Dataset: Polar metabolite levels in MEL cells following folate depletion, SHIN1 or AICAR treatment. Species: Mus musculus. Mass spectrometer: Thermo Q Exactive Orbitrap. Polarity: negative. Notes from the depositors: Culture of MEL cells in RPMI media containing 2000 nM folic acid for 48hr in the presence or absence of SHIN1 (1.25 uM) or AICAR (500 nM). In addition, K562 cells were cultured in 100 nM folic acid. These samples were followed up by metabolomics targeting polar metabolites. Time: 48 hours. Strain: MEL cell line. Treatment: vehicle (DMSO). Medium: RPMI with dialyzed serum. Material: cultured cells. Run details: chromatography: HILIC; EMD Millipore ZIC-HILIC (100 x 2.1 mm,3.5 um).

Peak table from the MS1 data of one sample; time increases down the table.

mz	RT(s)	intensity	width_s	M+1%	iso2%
498.146	589	1.9e5	11	-	-
170.009	589	1.9e5	18	-	-
416.083	589	1.5e5	11	-	-
188.020	589	1.4e5	16	-	-
169.014	589	1.1e5	32	-	-
276.072	589	1.1e5	18	-	-
335.072	589	1.1e5	11	-	-
308.062	589	9.8e4	32	-	-
172.061	589	9.7e4	11	-	-
129.032	589	9.7e4	14	-	-
513.053	589	8.7e4	11	-	-
146.053	591	8.4e5	11	-	-
114.056	591	4.5e5	66	-	-
146.057	591	3.4e5	9	-	-
200.020	591	2.6e5	34	-	-
379.052	591	2.3e5	11	-	-
339.057	591	2.3e5	16	-	-
218.067	591	1.9e5	14	-	-
221.030	591	1.9e5	20	-	-
203.535	591	1.6e5	16	-	-
228.051	591	1.4e5	16	-	-
293.098	591	1.3e5	11	-	-
489.142	591	1.3e5	14	-	-
681.215	591	1.3e5	9	-	-
294.083	591	1.2e5	23	-	-
91.022	591	1.1e5	69	-	-
151.056	591	9.6e4	9	-	-
122.985	594	8.3e5	14	-	-
78.959	594	7.9e5	14	-	-
202.035	594	6.9e5	23	-	-
152.012	594	5.7e5	14	-	-
351.057	594	5.1e5	20	-	-
317.015	594	3.7e5	57	-	-
168.043	594	3.4e5	16	-	-
512.051	594	3.0e5	13	-	-
167.035	594	2.9e5	14	-	-
351.093	594	2.6e5	14	-	-
223.046	594	2.4e5	11	-	-
155.994	594	2.2e5	27	-	-
300.072	594	2.1e5	14	-	-
